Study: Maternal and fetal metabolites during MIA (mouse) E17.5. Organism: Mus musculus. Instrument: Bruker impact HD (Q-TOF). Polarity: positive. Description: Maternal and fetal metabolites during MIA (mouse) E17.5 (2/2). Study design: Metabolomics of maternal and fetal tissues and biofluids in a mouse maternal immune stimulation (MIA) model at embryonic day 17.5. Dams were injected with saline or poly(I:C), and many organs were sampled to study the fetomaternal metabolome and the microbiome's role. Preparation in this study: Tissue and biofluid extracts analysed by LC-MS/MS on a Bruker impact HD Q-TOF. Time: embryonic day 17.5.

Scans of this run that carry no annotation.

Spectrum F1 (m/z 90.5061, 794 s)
(78.998 26) | (79.996 7) | (83.996 7) | (87.005 17) | (88.003 100) | (89.002 7)

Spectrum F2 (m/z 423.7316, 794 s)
(86.094 8) | (166.060 7) | (168.006 8) | (169.012 7) | (184.072 100) | (185.072 13) | (293.970 11) | (371.261 14) | (373.244 8) | (380.255 18) | (380.768 7) | (381.252 21) | (382.174 8) | (389.255 72) | (389.756 54) | (390.255 47) | (390.755 27) | (391.267 8)

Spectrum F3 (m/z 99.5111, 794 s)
(74.936 9) | (78.998 31) | (79.996 6) | (82.064 8) | (88.004 100) | (89.001 35) | (89.098 2) | (91.007 10) | (92.945 12) | (93.003 4) | (93.982 7) | (97.008 96) | (98.000 23)

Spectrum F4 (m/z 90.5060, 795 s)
(78.894 4) | (78.998 13) | (79.995 2) | (83.996 4) | (88.003 100) | (89.001 7)

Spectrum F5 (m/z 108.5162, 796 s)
(87.001 11) | (89.008 15) | (95.930 13) | (98.012 100) | (98.952 6) | (100.010 10)

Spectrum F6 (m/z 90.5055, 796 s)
(77.999 2) | (78.998 21) | (79.999 3) | (83.997 4) | (88.003 100) | (89.002 11)

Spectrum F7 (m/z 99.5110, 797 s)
(74.931 5) | (78.998 44) | (83.996 5) | (87.004 4) | (88.003 91) | (89.000 12) | (90.946 3) | (93.002 4) | (97.008 100) | (98.005 18)

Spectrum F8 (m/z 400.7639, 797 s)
(184.072 100) | (294.159 12) | (295.156 6) | (371.246 40) | (371.748 14) | (372.246 16) | (378.751 16) | (379.251 16) | (380.250 36) | (380.752 25) | (381.250 24) | (381.750 6) | (388.258 7) | (389.256 94) | (389.758 40) | (390.254 42) | (390.757 15) | (391.256 10)

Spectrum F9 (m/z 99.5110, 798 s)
(74.934 2) | (78.998 22) | (83.995 5) | (84.991 3) | (88.003 86) | (89.001 17) | (89.996 2) | (90.946 4) | (91.005 3) | (93.000 7) | (96.008 6) | (97.008 100) | (98.005 29)

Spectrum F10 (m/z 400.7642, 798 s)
(124.998 10) | (184.072 100) | (264.268 8) | (294.156 8) | (371.244 44) | (371.746 13) | (372.244 18) | (379.251 24) | (379.750 8) | (380.252 37) | (380.754 16) | (381.250 23) | (381.747 9) | (388.253 7) | (389.256 86) | (389.757 29) | (390.254 46) | (390.755 12)

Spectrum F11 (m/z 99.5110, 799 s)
(78.001 7) | (78.998 22) | (79.994 3) | (81.895 4) | (87.003 44) | (87.952 3) | (88.003 68) | (89.000 7) | (90.000 3) | (91.007 6) | (91.027 3) | (93.000 3) | (93.998 5) | (96.007 10) | (97.008 100) | (98.006 22)

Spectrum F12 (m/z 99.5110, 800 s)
(74.936 12) | (77.997 13) | (78.998 19) | (83.994 10) | (86.955 3) | (87.003 41) | (87.096 3) | (88.004 67) | (89.000 9) | (93.003 5) | (94.000 8) | (96.009 8) | (97.008 100) | (98.007 31)

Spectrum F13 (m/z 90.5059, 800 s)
(77.998 24) | (78.997 15) | (79.014 7) | (82.995 4) | (83.997 10) | (87.003 100) | (88.003 95)

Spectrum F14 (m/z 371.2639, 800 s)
(118.919 10) | (136.929 4) | (162.946 14) | (180.955 10) | (181.965 3) | (184.074 8) | (198.968 11) | (239.148 9) | (240.028 9) | (258.038 6) | (264.266 21) | (265.268 3) | (348.082 3) | (350.732 5) | (362.257 17) | (362.758 4) | (363.772 4) | (371.266 100)

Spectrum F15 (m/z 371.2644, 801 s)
(104.108 3) | (118.918 6) | (121.102 3) | (136.932 4) | (162.947 7) | (180.957 8) | (198.964 10) | (216.975 3) | (240.029 4) | (250.840 3) | (258.038 3) | (264.267 14) | (265.272 4) | (327.962 3) | (361.678 3) | (362.259 25) | (362.764 8) | (371.263 100)

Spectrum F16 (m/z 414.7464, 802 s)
(154.941 6) | (162.944 10) | (198.968 5) | (210.968 4) | (264.268 8) | (319.196 5) | (337.207 6) | (339.215 10) | (362.259 16) | (362.760 10) | (367.194 14) | (368.200 6) | (371.264 100) | (371.768 36) | (372.265 10) | (380.270 21) | (380.769 14) | (414.744 8)

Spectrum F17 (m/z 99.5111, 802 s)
(74.927 9) | (77.998 30) | (78.997 17) | (79.996 8) | (83.995 17) | (86.006 8) | (87.002 100) | (88.002 77) | (89.000 16) | (89.924 7) | (90.945 5) | (96.007 35) | (96.940 7) | (97.009 75) | (98.006 37)

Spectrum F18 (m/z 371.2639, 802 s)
(93.068 3) | (118.919 5) | (136.932 3) | (162.945 13) | (166.062 3) | (180.956 9) | (184.074 4) | (198.962 5) | (240.029 4) | (253.142 3) | (258.042 6) | (264.264 11) | (265.270 6) | (274.249 3) | (329.889 3) | (362.252 14) | (362.757 4) | (371.265 100)

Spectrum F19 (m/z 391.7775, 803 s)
(136.928 3) | (162.946 15) | (180.956 9) | (198.965 4) | (239.140 3) | (240.026 4) | (253.145 3) | (258.040 3) | (264.266 11) | (265.271 3) | (362.259 22) | (362.760 7) | (371.263 100) | (371.765 24) | (372.270 10) | (380.269 34) | (380.770 9) | (381.275 3)

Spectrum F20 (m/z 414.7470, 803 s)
(136.929 9) | (162.944 12) | (180.956 9) | (198.967 5) | (265.273 5) | (319.194 5) | (339.221 7) | (362.260 16) | (362.762 17) | (363.268 5) | (367.192 21) | (368.197 8) | (371.264 100) | (371.764 69) | (372.270 10) | (380.266 31) | (380.771 14) | (414.743 15)

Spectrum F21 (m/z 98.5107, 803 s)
(76.998 6) | (77.998 41) | (78.997 6) | (79.996 8) | (82.000 8) | (82.996 6) | (83.993 6) | (84.970 7) | (87.003 100) | (88.003 56) | (89.959 4) | (92.002 6) | (95.947 4) | (96.007 31) | (97.007 53)

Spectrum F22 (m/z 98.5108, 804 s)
(77.996 21) | (78.998 9) | (79.994 6) | (82.997 8) | (86.005 5) | (87.002 100) | (88.003 4) | (89.002 5) | (90.946 12) | (92.951 5) | (93.998 5) | (96.008 36) | (97.008 14)

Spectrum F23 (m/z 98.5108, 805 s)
(77.016 4) | (77.998 28) | (82.996 8) | (83.996 9) | (86.003 9) | (87.003 100) | (87.089 6) | (88.002 20) | (88.023 5) | (89.010 4) | (89.910 7) | (95.012 4) | (96.007 37) | (96.078 6) | (97.007 21)

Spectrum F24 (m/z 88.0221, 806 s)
(77.001 34) | (77.997 100) | (86.008 61)

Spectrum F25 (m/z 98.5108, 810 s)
(77.000 2) | (77.013 2) | (77.996 16) | (80.055 4) | (82.983 3) | (82.996 9) | (86.005 7) | (87.003 100) | (88.004 7) | (89.003 2) | (90.008 2) | (95.009 4) | (96.008 39) | (97.010 9)

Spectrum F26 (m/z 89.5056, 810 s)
(77.998 26) | (82.996 4) | (86.005 7) | (87.003 100) | (88.002 3)

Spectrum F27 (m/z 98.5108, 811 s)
(77.998 22) | (82.995 3) | (86.003 2) | (87.003 100) | (88.003 6) | (89.005 4) | (90.008 2) | (90.947 4) | (95.011 6) | (95.030 4) | (96.009 41) | (97.008 17)

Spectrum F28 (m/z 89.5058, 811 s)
(77.998 25) | (82.995 5) | (86.005 7) | (87.003 100) | (88.005 2)

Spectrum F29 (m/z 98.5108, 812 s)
(77.997 25) | (78.997 2) | (82.995 5) | (83.998 3) | (87.003 100) | (88.003 11) | (90.006 4) | (95.012 2) | (96.008 37) | (97.005 9)

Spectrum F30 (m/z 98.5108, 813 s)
(77.000 6) | (77.998 20) | (78.995 2) | (82.994 6) | (83.998 2) | (86.899 2) | (86.980 2) | (87.003 100) | (88.003 8) | (89.959 3) | (95.012 4) | (96.008 36) | (97.004 6)

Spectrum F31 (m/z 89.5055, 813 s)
(77.998 28) | (82.994 4) | (86.005 6) | (87.003 100)

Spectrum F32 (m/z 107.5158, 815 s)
(76.999 37) | (86.005 100) | (86.026 32) | (87.003 72) | (88.953 18) | (95.012 29) | (96.009 24) | (99.126 15)

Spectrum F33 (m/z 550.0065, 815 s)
(115.959 24) | (116.957 4) | (133.968 8) | (229.918 4) | (247.933 4) | (250.906 2) | (321.927 3) | (525.992 7) | (526.498 4) | (526.993 100) | (527.492 21) | (527.991 4) | (528.496 3) | (528.995 3) | (537.001 3) | (537.498 2) | (537.997 3) | (538.498 8)

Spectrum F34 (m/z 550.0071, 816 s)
(115.958 20) | (133.968 8) | (229.915 3) | (247.928 3) | (319.933 3) | (321.926 5) | (433.937 2) | (453.945 2) | (508.982 4) | (517.987 3) | (520.280 3) | (525.996 4) | (526.495 4) | (526.993 100) | (527.495 21) | (527.990 12) | (538.497 8) | (539.499 3)

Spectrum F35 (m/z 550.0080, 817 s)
(115.959 21) | (133.970 15) | (229.921 5) | (247.931 3) | (321.930 2) | (453.947 3) | (508.988 3) | (517.991 4) | (526.004 4) | (526.993 100) | (527.491 22) | (527.996 11) | (528.987 3) | (537.001 4) | (538.501 5) | (539.509 3) | (540.501 4) | (545.961 3)

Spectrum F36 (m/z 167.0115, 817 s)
(84.959 100) | (97.970 3) | (102.963 7) | (116.000 3) | (120.080 7) | (125.023 3) | (125.984 80) | (126.971 5) | (139.970 4) | (140.939 3) | (143.926 3) | (143.969 3) | (143.996 59) | (145.051 3) | (151.101 4) | (156.984 5) | (160.965 6) | (162.004 23)

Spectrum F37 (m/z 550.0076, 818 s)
(115.958 30) | (133.968 10) | (166.941 3) | (299.924 2) | (470.980 4) | (523.952 2) | (525.999 7) | (526.993 100) | (527.435 2) | (527.494 26) | (527.994 12) | (528.497 3) | (528.999 3) | (536.996 4) | (538.499 12) | (539.496 2) | (545.955 2)

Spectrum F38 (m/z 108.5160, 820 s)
(77.000 4) | (77.998 9) | (82.997 13) | (86.006 60) | (87.003 100) | (88.004 4) | (88.947 6) | (95.011 29) | (96.008 29) | (97.951 11) | (98.013 7) | (99.011 15) | (99.946 11) | (101.984 3) | (103.953 3) | (105.013 4)

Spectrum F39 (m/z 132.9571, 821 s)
(86.078 14) | (86.096 100) | (90.013 11) | (90.902 21) | (90.946 8) | (92.899 8) | (100.940 8) | (106.001 11) | (109.017 10) | (111.965 10) | (113.961 48) | (114.964 7) | (116.972 8) | (121.963 22) | (126.968 11) | (128.949 7) | (130.023 8) | (132.956 46)

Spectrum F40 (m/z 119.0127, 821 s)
(76.931 7) | (86.946 10) | (89.965 15) | (94.939 14) | (95.947 10) | (97.013 18) | (99.008 20) | (99.976 10) | (100.944 26) | (106.014 11) | (107.017 13) | (107.943 14) | (107.979 12) | (108.013 100) | (113.962 79) | (119.011 51)

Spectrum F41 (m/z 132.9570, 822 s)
(80.991 12) | (85.944 18) | (86.097 50) | (90.901 39) | (92.897 15) | (99.003 8) | (100.012 20) | (110.909 15) | (112.015 21) | (113.962 71) | (115.084 28) | (115.963 17) | (118.034 14) | (128.988 12) | (130.962 18) | (132.959 100)

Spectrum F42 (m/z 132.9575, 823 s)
(84.042 13) | (86.095 100) | (87.098 13) | (89.011 14) | (90.902 46) | (90.948 8) | (97.062 17) | (100.028 11) | (101.011 12) | (109.029 17) | (112.034 16) | (113.964 31) | (114.062 17) | (115.995 9) | (118.908 16) | (121.964 32) | (130.009 12) | (132.959 84)

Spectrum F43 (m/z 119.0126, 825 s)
(77.932 12) | (90.903 42) | (98.057 23) | (98.993 23) | (101.948 15) | (107.016 63) | (108.016 100) | (109.008 50) | (110.980 23) | (111.964 26) | (112.977 16) | (113.962 48) | (115.964 17) | (117.013 82) | (119.013 82)

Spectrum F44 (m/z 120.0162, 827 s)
(90.902 8) | (90.945 4) | (96.942 10) | (97.013 11) | (97.952 12) | (98.133 6) | (99.007 24) | (105.015 12) | (108.014 100) | (111.967 8) | (112.979 19) | (113.936 9) | (113.962 21) | (114.968 14) | (118.013 25) | (120.016 23)

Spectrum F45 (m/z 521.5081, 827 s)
(204.857 14) | (234.892 12) | (268.774 13) | (306.718 12) | (418.683 13) | (419.334 12) | (429.263 13) | (447.803 15) | (480.313 12) | (489.720 24) | (498.434 23) | (498.490 100) | (498.992 20) | (500.509 15) | (507.501 29) | (508.000 15) | (510.000 12) | (519.008 17)

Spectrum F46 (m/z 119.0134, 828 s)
(85.006 30) | (89.965 22) | (90.902 18) | (97.026 32) | (107.015 53) | (108.014 100) | (111.965 11) | (112.979 21) | (113.962 89) | (114.023 33) | (116.017 36) | (119.010 60)

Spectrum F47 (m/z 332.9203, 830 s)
(172.878 17) | (186.876 31) | (198.898 18) | (204.885 30) | (222.899 32) | (240.905 23) | (245.889 62) | (248.913 16) | (249.885 23) | (263.901 37) | (265.904 17) | (267.907 32) | (281.909 50) | (290.916 24) | (291.897 30) | (308.898 42) | (309.907 100) | (318.886 18)

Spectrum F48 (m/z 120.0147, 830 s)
(87.004 5) | (94.943 5) | (97.932 6) | (97.950 8) | (98.974 3) | (99.010 11) | (105.939 5) | (107.947 4) | (108.014 100) | (108.037 13) | (111.966 18) | (112.978 8) | (113.962 15) | (115.962 5) | (117.013 9) | (117.996 6) | (118.015 6)

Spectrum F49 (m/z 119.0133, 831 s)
(76.934 13) | (85.946 26) | (89.962 12) | (96.008 14) | (99.960 11) | (108.013 100) | (109.948 7) | (112.975 18) | (113.961 8) | (116.015 16) | (117.008 13)

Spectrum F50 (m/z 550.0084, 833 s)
(113.962 3) | (115.958 23) | (133.968 12) | (166.942 3) | (229.920 4) | (247.934 2) | (320.916 2) | (321.932 2) | (453.941 2) | (470.984 3) | (517.986 3) | (525.996 6) | (526.993 100) | (527.494 19) | (527.987 6) | (528.998 2) | (538.500 10) | (538.997 2)

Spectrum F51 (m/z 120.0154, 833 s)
(77.997 15) | (78.983 8) | (94.008 12) | (96.009 10) | (97.016 9) | (97.952 21) | (99.010 10) | (108.016 100) | (109.005 23) | (110.009 12) | (110.943 11) | (111.895 11) | (111.968 23) | (112.978 8) | (113.946 8) | (113.964 15) | (114.964 8) | (118.015 33)

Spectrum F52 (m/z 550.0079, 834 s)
(115.958 19) | (133.969 12) | (166.940 3) | (229.918 2) | (247.929 4) | (321.927 2) | (525.995 5) | (526.492 5) | (526.909 2) | (526.992 100) | (527.493 20) | (527.993 8) | (538.504 10) | (538.999 4) | (543.952 2)

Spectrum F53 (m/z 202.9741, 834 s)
(114.918 12) | (114.940 13) | (116.972 100) | (121.961 24) | (132.968 19) | (157.993 13) | (159.974 25) | (160.960 62) | (161.967 23) | (162.041 15) | (163.924 11) | (176.002 12) | (177.949 14) | (178.971 65) | (179.984 20) | (180.990 17) | (196.967 16) | (202.974 23)

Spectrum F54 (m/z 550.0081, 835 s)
(74.932 3) | (115.958 22) | (133.968 8) | (229.923 3) | (247.928 3) | (321.931 4) | (470.988 4) | (517.995 3) | (525.991 8) | (526.991 100) | (527.494 19) | (527.992 8) | (538.501 8) | (538.995 2)

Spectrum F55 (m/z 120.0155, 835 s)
(78.930 8) | (84.999 7) | (87.004 17) | (90.948 10) | (96.006 12) | (97.024 14) | (99.953 6) | (108.014 100) | (108.998 8) | (109.016 9) | (111.966 22) | (112.978 28) | (113.961 36) | (114.948 8) | (114.975 17) | (117.044 12) | (117.958 6) | (118.008 8)

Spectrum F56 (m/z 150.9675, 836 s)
(89.058 9) | (95.969 10) | (108.962 12) | (110.969 12) | (112.966 13) | (113.966 24) | (125.985 17) | (126.970 53) | (127.988 8) | (128.974 11) | (131.973 22) | (132.929 13) | (133.966 11) | (138.944 11) | (139.981 10) | (140.948 100) | (141.951 30) | (144.981 29)

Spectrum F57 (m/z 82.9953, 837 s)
(75.495 85) | (78.001 96) | (80.619 22) | (81.013 45) | (82.994 100)

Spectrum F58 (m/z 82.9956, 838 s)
(77.001 17) | (77.998 100) | (79.020 10) | (82.994 15)

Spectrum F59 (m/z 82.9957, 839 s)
(77.999 100) | (79.518 15)

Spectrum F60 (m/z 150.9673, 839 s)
(84.960 8) | (100.944 8) | (113.961 8) | (114.933 8) | (119.949 10) | (123.961 10) | (125.984 9) | (126.970 9) | (127.972 8) | (128.960 10) | (131.037 19) | (131.973 9) | (132.957 12) | (140.948 100) | (141.956 13) | (142.950 27) | (144.985 24) | (149.027 10)

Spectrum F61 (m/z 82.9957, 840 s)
(77.997 100)

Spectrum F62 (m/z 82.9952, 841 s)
(77.500 11) | (77.512 14) | (77.998 100) | (78.500 10) | (79.519 10) | (80.014 13) | (82.996 16)

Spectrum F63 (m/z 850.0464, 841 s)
(245.939 7) | (337.946 5) | (449.954 6) | (451.960 7) | (543.213 4) | (554.603 5) | (563.964 7) | (573.531 4) | (675.978 6) | (679.264 4) | (686.044 5) | (757.775 4) | (778.231 4) | (807.926 9) | (807.999 100) | (809.009 23) | (842.788 6) | (850.044 32)

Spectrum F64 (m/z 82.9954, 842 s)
(77.997 100) | (79.019 27) | (79.520 81)

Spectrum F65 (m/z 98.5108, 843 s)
(77.997 18) | (78.998 5) | (82.996 8) | (86.007 8) | (87.003 100) | (88.003 9) | (89.000 2) | (90.006 3) | (90.948 4) | (95.009 3) | (95.950 2) | (95.978 3) | (96.008 40) | (96.933 2) | (97.006 7)

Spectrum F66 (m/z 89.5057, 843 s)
(77.998 24) | (82.995 7) | (86.005 6) | (87.003 100)

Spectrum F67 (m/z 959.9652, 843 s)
(124.043 14) | (247.928 12) | (389.297 14) | (479.296 13) | (482.266 16) | (491.858 14) | (579.770 13) | (649.350 16) | (719.361 16) | (819.782 14) | (851.310 16) | (861.221 20) | (864.610 12) | (896.972 12) | (913.535 15) | (922.010 35) | (957.984 38) | (959.965 100)

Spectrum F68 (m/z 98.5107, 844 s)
(77.997 32) | (82.995 9) | (86.005 3) | (87.003 100) | (88.004 6) | (89.984 3) | (90.008 5) | (90.984 2) | (96.008 33) | (96.999 2)

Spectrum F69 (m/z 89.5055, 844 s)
(77.000 2) | (77.997 24) | (82.996 4) | (86.006 6) | (87.003 100)

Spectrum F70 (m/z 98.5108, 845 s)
(76.999 2) | (77.997 21) | (82.996 8) | (86.006 3) | (87.003 100) | (88.875 3) | (89.002 3) | (90.012 3) | (90.947 4) | (94.006 3) | (96.010 21) | (96.032 3) | (97.008 10)

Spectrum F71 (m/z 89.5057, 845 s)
(77.998 24) | (82.994 4) | (86.005 8) | (87.003 100)

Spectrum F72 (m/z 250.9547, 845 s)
(118.971 18) | (130.964 13) | (133.967 16) | (141.970 19) | (167.919 18) | (167.970 19) | (168.928 20) | (185.924 27) | (185.963 11) | (188.025 17) | (189.994 13) | (195.964 11) | (201.986 11) | (203.932 27) | (209.935 13) | (219.923 13) | (227.941 100) | (245.947 80)

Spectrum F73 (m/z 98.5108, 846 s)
(77.000 4) | (77.997 31) | (82.999 9) | (86.010 8) | (87.003 100) | (88.003 7) | (90.948 5) | (91.946 2) | (96.009 51) | (97.008 8)

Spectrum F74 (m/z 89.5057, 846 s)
(76.999 4) | (77.998 22) | (82.995 7) | (86.006 11) | (87.003 100)
